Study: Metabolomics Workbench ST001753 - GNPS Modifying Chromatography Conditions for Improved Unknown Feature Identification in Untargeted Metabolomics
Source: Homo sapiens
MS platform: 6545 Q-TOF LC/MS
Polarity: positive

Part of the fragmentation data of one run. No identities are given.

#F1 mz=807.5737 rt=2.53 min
<peaks>
m=184.0726 h=100
m=807.5718 h=70
m=185.0760 h=7
</peaks>

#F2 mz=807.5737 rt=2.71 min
<peaks>
m=184.0724 h=100
m=807.5703 h=75
m=185.0764 h=10
</peaks>

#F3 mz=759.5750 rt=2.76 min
<peaks>
m=184.0730 h=100
m=759.5734 h=96
m=185.0758 h=12
</peaks>

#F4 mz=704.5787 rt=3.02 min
<peaks>
m=184.0726 h=100
m=704.5754 h=20
m=185.0756 h=15
</peaks>

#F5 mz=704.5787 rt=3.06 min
<peaks>
m=184.0728 h=100
m=704.5756 h=21
m=185.0760 h=15
</peaks>

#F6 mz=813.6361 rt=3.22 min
<peaks>
m=184.0727 h=100
m=185.0765 h=8
</peaks>

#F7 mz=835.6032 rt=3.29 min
<peaks>
m=835.6022 h=100
m=184.0726 h=71
m=185.0772 h=11
</peaks>

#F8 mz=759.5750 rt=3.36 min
<peaks>
m=184.0726 h=100
m=759.5737 h=86
m=185.0759 h=10
</peaks>

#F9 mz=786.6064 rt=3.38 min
<peaks>
m=786.6009 h=100
m=184.0730 h=84
</peaks>

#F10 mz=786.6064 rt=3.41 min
<peaks>
m=786.6013 h=100
m=184.0732 h=84
m=185.0759 h=3
</peaks>

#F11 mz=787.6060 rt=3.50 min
<peaks>
m=184.0728 h=100
m=787.6036 h=99
m=185.0757 h=10
</peaks>

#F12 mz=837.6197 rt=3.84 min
<peaks>
m=837.6187 h=100
m=184.0724 h=96
m=185.0756 h=11
m=186.0780 h=4
</peaks>

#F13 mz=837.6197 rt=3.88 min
<peaks>
m=837.6175 h=100
m=184.0724 h=86
m=185.0759 h=10
</peaks>

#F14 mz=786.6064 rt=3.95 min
<peaks>
m=786.6003 h=100
m=184.0729 h=95
</peaks>

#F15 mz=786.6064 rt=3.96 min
<peaks>
m=786.6006 h=100
m=184.0729 h=92
</peaks>

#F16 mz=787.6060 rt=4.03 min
<peaks>
m=787.6042 h=100
m=184.0729 h=90
m=185.0760 h=10
</peaks>

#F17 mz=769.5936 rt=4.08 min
<peaks>
m=184.0725 h=100
m=769.5903 h=61
m=185.0762 h=9
</peaks>

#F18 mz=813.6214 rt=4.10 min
<peaks>
m=813.6185 h=100
m=184.0728 h=84
m=185.0758 h=10
</peaks>

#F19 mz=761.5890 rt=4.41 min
<peaks>
m=761.5876 h=100
m=184.0730 h=90
m=185.0761 h=14
</peaks>

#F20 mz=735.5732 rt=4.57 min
<peaks>
m=184.0727 h=100
m=735.5724 h=86
m=185.0755 h=15
</peaks>

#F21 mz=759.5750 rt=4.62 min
<peaks>
m=184.0730 h=100
m=759.5742 h=91
m=185.0759 h=10
</peaks>

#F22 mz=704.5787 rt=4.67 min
<peaks>
m=184.0727 h=100
m=704.5768 h=22
m=185.0758 h=14
</peaks>

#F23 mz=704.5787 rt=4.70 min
<peaks>
m=184.0726 h=100
m=704.5764 h=19
m=185.0763 h=15
</peaks>

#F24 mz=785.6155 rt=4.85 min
<peaks>
m=184.0725 h=100
m=185.0759 h=6
</peaks>

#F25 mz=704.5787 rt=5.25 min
<peaks>
m=184.0728 h=100
m=704.5771 h=23
m=185.0759 h=15
</peaks>

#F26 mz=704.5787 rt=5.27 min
<peaks>
m=184.0729 h=100
m=704.5787 h=20
m=185.0757 h=14
</peaks>

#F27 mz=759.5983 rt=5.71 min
<peaks>
m=184.0729 h=100
m=185.0751 h=7
</peaks>

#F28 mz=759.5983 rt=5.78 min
<peaks>
m=184.0727 h=100
m=185.0761 h=8
</peaks>

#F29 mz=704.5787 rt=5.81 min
<peaks>
m=184.0731 h=100
m=704.5778 h=24
m=185.0759 h=17
</peaks>

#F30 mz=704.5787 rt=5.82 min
<peaks>
m=184.0731 h=100
m=704.5779 h=22
m=185.0759 h=16
</peaks>

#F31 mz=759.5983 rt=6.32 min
<peaks>
m=184.0729 h=100
m=185.0758 h=5
</peaks>

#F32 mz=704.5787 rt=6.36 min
<peaks>
m=184.0732 h=100
m=704.5779 h=23
m=185.0761 h=14
</peaks>

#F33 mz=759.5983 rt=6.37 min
<peaks>
m=184.0726 h=100
m=185.0761 h=6
</peaks>

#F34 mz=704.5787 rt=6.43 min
<peaks>
m=184.0731 h=100
m=704.5781 h=22
m=185.0757 h=14
</peaks>

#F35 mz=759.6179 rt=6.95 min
<peaks>
m=184.0726 h=100
m=185.0755 h=5
</peaks>

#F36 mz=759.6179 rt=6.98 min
<peaks>
m=184.0729 h=100
m=185.0757 h=7
</peaks>

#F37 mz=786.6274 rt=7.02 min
<peaks>
m=184.0727 h=100
m=185.0753 h=4
</peaks>

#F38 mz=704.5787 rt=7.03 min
<peaks>
m=184.0730 h=100
m=704.5765 h=24
m=185.0759 h=15
</peaks>

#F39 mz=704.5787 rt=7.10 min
<peaks>
m=184.0730 h=100
m=704.5776 h=24
m=185.0760 h=15
</peaks>

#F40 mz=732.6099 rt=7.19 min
<peaks>
m=184.0727 h=100
m=732.6071 h=21
m=185.0759 h=13
</peaks>

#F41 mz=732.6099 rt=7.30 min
<peaks>
m=184.0726 h=100
m=732.6071 h=27
m=185.0765 h=13
</peaks>

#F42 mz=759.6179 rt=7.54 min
<peaks>
m=184.0728 h=100
m=185.0757 h=6
</peaks>

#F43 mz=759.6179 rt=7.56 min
<peaks>
m=184.0726 h=100
m=185.0762 h=6
</peaks>

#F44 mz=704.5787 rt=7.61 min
<peaks>
m=184.0728 h=100
m=704.5774 h=20
m=185.0759 h=17
</peaks>

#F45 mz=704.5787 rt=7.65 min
<peaks>
m=184.0728 h=100
m=704.5773 h=20
m=185.0758 h=14
</peaks>

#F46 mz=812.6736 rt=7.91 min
<peaks>
m=184.0730 h=100
m=812.6719 h=21
m=185.0760 h=5
</peaks>

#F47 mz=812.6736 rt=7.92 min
<peaks>
m=184.0730 h=100
m=812.6715 h=22
m=185.0760 h=6
</peaks>

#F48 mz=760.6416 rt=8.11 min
<peaks>
m=184.0727 h=100
m=760.6380 h=37
m=185.0757 h=14
</peaks>

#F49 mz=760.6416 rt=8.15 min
<peaks>
m=184.0730 h=100
m=760.6398 h=34
m=185.0758 h=14
</peaks>

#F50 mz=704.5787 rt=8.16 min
<peaks>
m=184.0725 h=100
m=704.5777 h=21
m=185.0760 h=14
</peaks>

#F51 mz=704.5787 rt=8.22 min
<peaks>
m=184.0729 h=100
m=704.5779 h=22
m=185.0760 h=14
</peaks>

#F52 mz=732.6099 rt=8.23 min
<peaks>
m=184.0731 h=100
m=732.6080 h=29
m=185.0758 h=15
</peaks>

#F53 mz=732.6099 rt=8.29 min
<peaks>
m=184.0726 h=100
m=732.6079 h=27
m=185.0759 h=14
</peaks>

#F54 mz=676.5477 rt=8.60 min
<peaks>
m=184.0725 h=100
m=676.5460 h=16
m=185.0759 h=15
</peaks>

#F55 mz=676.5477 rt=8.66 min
<peaks>
m=184.0728 h=100
m=676.5458 h=17
m=185.0757 h=16
</peaks>

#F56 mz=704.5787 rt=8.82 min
<peaks>
m=184.0726 h=100
m=704.5773 h=23
m=185.0753 h=12
</peaks>

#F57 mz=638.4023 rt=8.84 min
<peaks>
m=184.0725 h=100
m=638.4017 h=70
m=185.0759 h=4
m=86.0966 h=4
</peaks>

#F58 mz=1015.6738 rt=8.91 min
<peaks>
m=1015.6721 h=100
m=496.3375 h=12
m=184.0723 h=11
m=520.3370 h=9
m=104.1067 h=2
m=502.3294 h=1
m=521.3441 h=1
m=623.4393 h=1
m=534.3474 h=1
</peaks>

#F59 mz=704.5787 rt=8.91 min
<peaks>
m=184.0726 h=100
m=704.5770 h=22
m=185.0754 h=18
</peaks>

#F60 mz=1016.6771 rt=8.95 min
<peaks>
m=1016.6738 h=100
m=184.0717 h=17
m=496.3403 h=8
m=520.3375 h=7
m=521.3403 h=5
m=497.3453 h=5
m=185.0743 h=3
m=104.1067 h=2
m=522.3466 h=2
m=511.3610 h=1
m=599.4296 h=1
m=86.0972 h=1
m=998.6602 h=1
m=624.4408 h=1
</peaks>

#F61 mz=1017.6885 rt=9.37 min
<peaks>
m=1017.6862 h=100
m=522.3541 h=10
m=496.3392 h=9
m=104.1071 h=6
m=184.0721 h=3
m=497.3400 h=2
m=521.3400 h=2
m=599.4387 h=1
m=523.3605 h=1
m=625.4526 h=1
m=498.3435 h=1
</peaks>

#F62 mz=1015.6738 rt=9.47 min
<peaks>
m=1015.6729 h=100
m=520.3378 h=10
m=496.3384 h=10
m=104.1071 h=5
m=184.0725 h=3
m=599.4380 h=1
m=521.3399 h=1
m=623.4360 h=1
m=497.3413 h=1
</peaks>

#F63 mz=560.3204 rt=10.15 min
<peaks>
m=104.1067 h=100
m=542.3215 h=65
m=184.0715 h=40
m=501.2367 h=20
m=543.3283 h=14
m=105.1102 h=8
m=524.3094 h=8
m=112.8945 h=6
m=86.0963 h=3
</peaks>

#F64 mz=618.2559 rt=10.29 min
<peaks>
m=534.2933 h=100
m=104.1067 h=46
m=475.2214 h=14
m=535.2972 h=11
m=282.8133 h=9
m=280.8140 h=5
</peaks>

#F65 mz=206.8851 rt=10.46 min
<peaks>
m=122.9217 h=100
m=165.1110 h=60
m=69.0441 h=53
m=124.0871 h=35
m=191.0046 h=32
m=125.0690 h=27
m=148.0844 h=16
m=66.0311 h=15
m=83.0596 h=4
</peaks>

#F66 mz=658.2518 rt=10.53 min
<peaks>
m=574.2878 h=100
m=104.1067 h=24
m=575.2946 h=21
m=515.2130 h=10
m=509.1470 h=4
</peaks>

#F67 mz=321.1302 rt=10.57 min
<peaks>
m=321.1313 h=100
m=303.1237 h=5
m=84.1771 h=2
m=75.1559 h=2
m=69.1671 h=1
</peaks>

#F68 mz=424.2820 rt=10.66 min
<peaks>
m=96.9939 h=100
m=45.0354 h=58
m=101.0619 h=47
m=237.1466 h=47
m=133.0820 h=42
m=110.0005 h=42
m=123.9203 h=40
m=266.1489 h=29
m=406.2237 h=29
m=114.8866 h=23
m=239.1508 h=22
m=264.7535 h=20
m=407.2109 h=19
m=407.1770 h=16
</peaks>

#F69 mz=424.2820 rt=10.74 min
<peaks>
m=110.0005 h=100
m=114.8920 h=99
m=96.9937 h=93
m=264.1321 h=64
m=264.7537 h=49
m=368.1526 h=40
m=223.0917 h=30
m=365.0981 h=23
m=113.0574 h=21
m=116.8879 h=18
m=266.1476 h=14
m=311.1258 h=14
m=174.0794 h=13
m=40.9600 h=11
</peaks>

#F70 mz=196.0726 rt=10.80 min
<peaks>
m=196.0733 h=100
m=112.8939 h=39
m=164.0699 h=13
m=150.1263 h=11
m=112.0730 h=3
</peaks>

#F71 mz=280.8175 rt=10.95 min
<peaks>
m=112.8954 h=100
m=122.9225 h=24
m=130.0674 h=13
m=202.1630 h=7
m=113.0433 h=4
</peaks>

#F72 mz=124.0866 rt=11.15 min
<peaks>
m=124.0852 h=100
m=83.0596 h=39
m=66.0316 h=16
m=42.0331 h=15
</peaks>

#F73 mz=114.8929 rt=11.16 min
<peaks>
m=40.9620 h=100
m=41.0904 h=5
m=40.8332 h=3
</peaks>

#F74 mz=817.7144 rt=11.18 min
<peaks>
m=442.6960 h=100
m=444.6943 h=99
m=497.6913 h=22
m=446.6850 h=20
m=499.6947 h=16
m=440.6978 h=16
m=389.6866 h=11
m=495.7010 h=8
m=562.4777 h=6
m=334.6937 h=6
m=387.6881 h=6
m=462.9544 h=5
m=634.4127 h=4
m=408.7069 h=4
</peaks>

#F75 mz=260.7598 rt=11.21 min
<peaks>
m=112.8962 h=100
m=85.0303 h=23
m=122.8647 h=4
</peaks>

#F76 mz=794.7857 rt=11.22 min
<peaks>
m=421.7662 h=100
m=419.7675 h=81
m=423.7654 h=38
m=366.7661 h=13
m=370.7530 h=12
m=747.1209 h=12
m=315.7640 h=10
m=420.3524 h=8
m=421.7259 h=5
m=474.7558 h=4
m=132.1369 h=4
m=385.7911 h=4
m=368.7471 h=4
m=422.7599 h=3
</peaks>

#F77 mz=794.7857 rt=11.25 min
<peaks>
m=421.7649 h=100
m=423.7613 h=38
m=419.7702 h=32
m=474.7698 h=25
m=313.7643 h=23
m=315.7611 h=19
m=368.7624 h=14
m=476.7639 h=11
m=366.7664 h=8
m=385.7828 h=7
m=332.7797 h=5
m=436.7964 h=4
</peaks>

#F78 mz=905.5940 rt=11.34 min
<peaks>
m=628.5364 h=100
m=627.5361 h=20
m=629.5430 h=17
m=85.1021 h=4
</peaks>

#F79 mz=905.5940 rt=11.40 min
<peaks>
m=628.5358 h=100
m=629.5443 h=32
m=341.3023 h=13
m=627.5349 h=11
m=636.4125 h=3
</peaks>

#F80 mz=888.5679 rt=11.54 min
<peaks>
m=628.5384 h=100
m=629.5531 h=23
m=627.5303 h=22
m=342.3026 h=14
m=341.3061 h=11
m=539.6014 h=8
m=177.1640 h=6
m=256.0051 h=5
m=269.2221 h=5
m=870.5535 h=4
</peaks>

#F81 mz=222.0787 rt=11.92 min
<peaks>
m=222.0778 h=100
m=161.0199 h=18
m=84.0799 h=12
m=204.1377 h=8
m=144.1048 h=7
m=119.0482 h=6
m=162.1263 h=3
m=161.0675 h=1
m=177.0605 h=1
m=84.1088 h=1
</peaks>

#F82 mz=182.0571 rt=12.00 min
<peaks>
m=83.0862 h=100
m=182.0571 h=82
m=154.0849 h=43
m=136.1091 h=10
m=83.1200 h=6
m=154.1222 h=4
</peaks>

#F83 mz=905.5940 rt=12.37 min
<peaks>
m=628.5364 h=100
m=627.5342 h=18
m=629.5429 h=17
m=342.3100 h=3
</peaks>

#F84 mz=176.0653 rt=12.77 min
<peaks>
m=176.0628 h=100
m=148.1132 h=84
m=60.0796 h=66
m=71.0507 h=50
m=59.0719 h=10
m=148.1544 h=4
</peaks>

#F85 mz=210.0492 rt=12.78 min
<peaks>
m=210.0487 h=100
m=111.0426 h=15
m=124.0784 h=13
m=118.9946 h=13
m=151.0404 h=8
m=192.0987 h=7
m=83.0856 h=6
m=65.0526 h=1
</peaks>

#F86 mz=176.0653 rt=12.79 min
<peaks>
m=176.0655 h=100
m=58.0648 h=17
</peaks>

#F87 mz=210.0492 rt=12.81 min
<peaks>
m=210.0473 h=100
m=118.9956 h=40
m=98.0664 h=18
</peaks>

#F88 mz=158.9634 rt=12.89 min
<peaks>
m=90.9763 h=100
m=71.0478 h=36
m=85.0266 h=14
m=91.1387 h=6
</peaks>

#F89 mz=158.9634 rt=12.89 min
<peaks>
m=90.9758 h=100
m=117.0550 h=44
m=96.0835 h=17
m=142.0642 h=16
m=46.9867 h=8
m=129.9248 h=4
</peaks>

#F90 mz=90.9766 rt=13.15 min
<peaks>
m=65.0399 h=100
m=45.0526 h=40
m=51.0240 h=36
m=46.9868 h=4
</peaks>

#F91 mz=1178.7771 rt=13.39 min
<peaks>
m=906.8230 h=100
m=770.8521 h=52
m=1042.8035 h=51
m=838.8357 h=39
m=974.8145 h=38
m=1110.7933 h=30
m=226.9519 h=22
m=634.8745 h=19
m=702.8644 h=17
m=1008.8111 h=16
m=566.8954 h=16
m=1178.7789 h=15
m=430.9151 h=14
m=1076.8062 h=10
</peaks>
